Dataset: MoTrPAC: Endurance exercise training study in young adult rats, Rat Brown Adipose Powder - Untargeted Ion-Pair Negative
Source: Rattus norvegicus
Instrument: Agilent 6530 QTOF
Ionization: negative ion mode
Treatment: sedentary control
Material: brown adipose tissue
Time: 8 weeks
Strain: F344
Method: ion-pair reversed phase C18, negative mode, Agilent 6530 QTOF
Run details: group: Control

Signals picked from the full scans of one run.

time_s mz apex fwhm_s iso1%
791 236.106 3.7e3 4 -
791 525.027 3.0e3 18 -
791 221.155 2.4e3 4 -
791 596.028 2.3e3 27 -
791 475.086 2.2e3 6 -
792 583.030 5.8e3 23 -
792 517.022 4.0e3 14 -
792 685.044 3.9e3 19 -
792 805.048 3.8e3 52 -
792 557.030 3.6e3 27 -
792 725.034 3.4e3 9 -
792 787.043 3.1e3 24 -
792 634.030 2.4e3 6 -
793 559.021 4.2e3 37 -
793 813.044 2.8e3 23 -
793 419.003 2.4e3 24 -
794 755.044 4.7e3 54 -
794 491.014 3.4e3 14 -
794 849.055 2.6e3 18 -
794 570.026 2.6e3 43 -
794 459.013 2.4e3 20 -
794 708.038 2.1e3 9 -
795 577.031 5.0e3 41 -
795 519.021 4.7e3 44 -
795 673.038 4.3e3 33 -
795 863.054 2.7e3 30 -
795 690.040 2.6e3 18 -
795 676.034 2.5e3 17 -
795 457.012 2.4e3 15 -
795 447.254 2.3e3 4 -
795 538.020 2.1e3 45 -
796 551.026 5.2e3 39 47
796 565.029 4.9e3 36 -
796 533.020 4.2e3 42 -
796 777.038 3.7e3 17 -
796 761.041 3.6e3 19 -
796 497.018 3.6e3 25 -
796 467.015 3.5e3 61 -
796 465.014 2.6e3 28 -
796 447.012 2.5e3 32 -
797 591.033 4.5e3 39 -
797 515.022 3.9e3 19 -
797 731.041 3.8e3 24 -
797 499.022 3.2e3 18 -
797 833.051 2.9e3 37 -
797 612.034 2.8e3 21 -
797 445.011 2.6e3 34 -
797 439.006 2.6e3 32 -
797 632.028 2.3e3 10 -
797 556.022 2.1e3 15 -
798 537.020 5.5e3 50 -
798 531.023 5.1e3 43 -
798 575.027 4.8e3 44 -
798 543.024 4.3e3 47 39
798 517.016 3.7e3 42 -
798 771.040 3.7e3 25 -
798 477.013 3.6e3 41 -
798 664.040 3.2e3 8 -
798 936.238 3.1e3 7 -
798 463.008 2.8e3 25 -
798 857.053 2.6e3 27 -
798 433.010 2.5e3 51 -
798 431.011 2.5e3 29 -
799 617.030 5.2e3 34 36
799 637.033 5.1e3 31 -
799 547.022 4.8e3 55 -
799 623.032 4.8e3 56 60
799 605.024 4.8e3 13 -
799 914.195 3.2e3 6 48
799 471.011 3.1e3 19 -
799 493.015 3.0e3 24 -
799 821.041 2.8e3 28 -
799 588.030 2.6e3 38 -
799 722.055 2.5e3 7 -
799 407.007 2.2e3 46 -
799 873.058 2.2e3 28 -
799 558.030 2.2e3 10 -
800 597.028 5.6e3 39 -
800 585.021 4.6e3 50 -
800 503.014 3.6e3 48 -
800 489.012 3.4e3 24 -
800 831.058 2.9e3 23 -
800 441.005 2.9e3 45 -
800 847.052 2.4e3 28 -
800 582.034 2.1e3 8 -
801 645.030 6.5e3 54 -
801 579.029 5.8e3 41 49
801 741.042 5.7e3 54 -
801 561.026 4.9e3 52 -
801 567.020 4.7e3 37 -
801 717.042 4.7e3 52 -
801 603.031 4.6e3 28 -
801 649.031 4.4e3 28 -
801 309.101 4.4e3 5 -
801 673.031 4.3e3 7 -
801 628.035 3.4e3 39 -
801 459.004 2.4e3 27 -
801 684.043 2.4e3 23 -
801 584.037 2.3e3 18 -
801 425.007 2.3e3 33 -
801 881.057 2.2e3 16 57
801 889.059 2.2e3 18 -
801 592.027 2.1e3 11 -
801 417.001 2.1e3 25 -
802 615.035 5.9e3 29 -
802 719.040 5.9e3 46 -
802 613.027 5.7e3 54 58
802 723.041 5.6e3 48 -
802 641.037 5.5e3 40 -
802 667.032 5.0e3 53 -
802 703.042 4.4e3 31 63
802 529.018 4.1e3 22 41
802 571.027 4.0e3 27 -
802 495.012 3.4e3 29 -
802 596.032 3.2e3 28 -
802 457.007 3.0e3 17 -
802 521.016 3.0e3 15 42
802 644.033 3.0e3 38 -
802 602.031 2.9e3 43 -
802 710.044 2.9e3 20 -
802 578.034 2.6e3 42 -
802 752.048 2.5e3 10 -
802 786.054 2.5e3 26 -
802 534.017 2.4e3 22 -
802 754.046 2.2e3 22 -
802 502.014 2.2e3 23 -
802 636.039 2.2e3 21 -
802 514.020 2.1e3 16 -
803 611.030 5.8e3 47 -
803 555.015 5.5e3 34 -
803 593.026 5.3e3 30 -
803 745.035 4.6e3 26 -
803 573.016 4.5e3 26 57
803 735.044 4.2e3 59 62
803 473.007 3.7e3 22 -
803 535.015 3.6e3 23 49
803 781.047 3.6e3 37 58
803 539.019 3.3e3 45 34
803 686.037 2.6e3 17 -
803 634.029 2.5e3 9 -
803 859.057 2.4e3 36 -
803 425.001 2.2e3 11 -
804 569.024 6.5e3 43 -
804 651.031 6.2e3 48 -
804 691.039 5.6e3 40 -
804 759.040 5.3e3 50 -
804 705.040 5.0e3 62 -
804 549.020 4.7e3 59 -
804 731.042 4.6e3 21 -
804 541.016 4.4e3 30 35
804 589.029 4.4e3 31 55
804 767.047 4.2e3 53 -
804 795.046 3.6e3 45 -
804 664.033 3.4e3 8 -
804 527.024 3.2e3 5 -
804 485.015 3.1e3 20 -
804 827.044 3.0e3 32 -
804 666.038 2.9e3 55 -
804 453.008 2.7e3 22 -
804 688.051 2.5e3 5 -
804 582.021 2.5e3 5 -
804 413.005 2.5e3 26 -
804 622.040 2.4e3 23 -
804 718.053 2.3e3 10 -
804 552.023 2.1e3 11 -
804 554.014 2.1e3 10 -
805 601.028 6.6e3 42 -
805 647.036 5.5e3 39 -
805 679.037 5.4e3 50 -
805 505.015 5.3e3 53 -
805 639.034 5.0e3 56 -
805 653.035 5.0e3 58 -
805 515.015 4.1e3 24 -
805 513.013 3.3e3 25 -
805 507.009 3.1e3 27 46
805 839.046 2.7e3 30 -
805 871.060 2.4e3 8 -
805 784.046 2.1e3 6 -
805 764.056 2.1e3 10 -
806 449.150 7.9e3 4 -
806 587.020 7.0e3 29 -
806 715.041 5.8e3 41 -
806 605.016 5.5e3 27 -
806 643.033 5.2e3 56 -
806 729.039 5.2e3 26 -
806 743.042 4.8e3 53 -
806 771.047 4.2e3 23 -
806 791.046 4.0e3 49 -
806 815.052 3.7e3 51 -
806 811.053 3.6e3 44 -
806 793.050 3.6e3 20 -
806 678.038 3.5e3 33 -
806 658.043 3.3e3 19 -
806 594.034 2.5e3 23 -
807 565.019 5.3e3 17 -
807 761.046 5.1e3 32 -
807 769.216 4.9e3 5 -
807 458.239 4.9e3 4 -
807 625.029 4.7e3 42 -
807 721.043 4.7e3 43 58
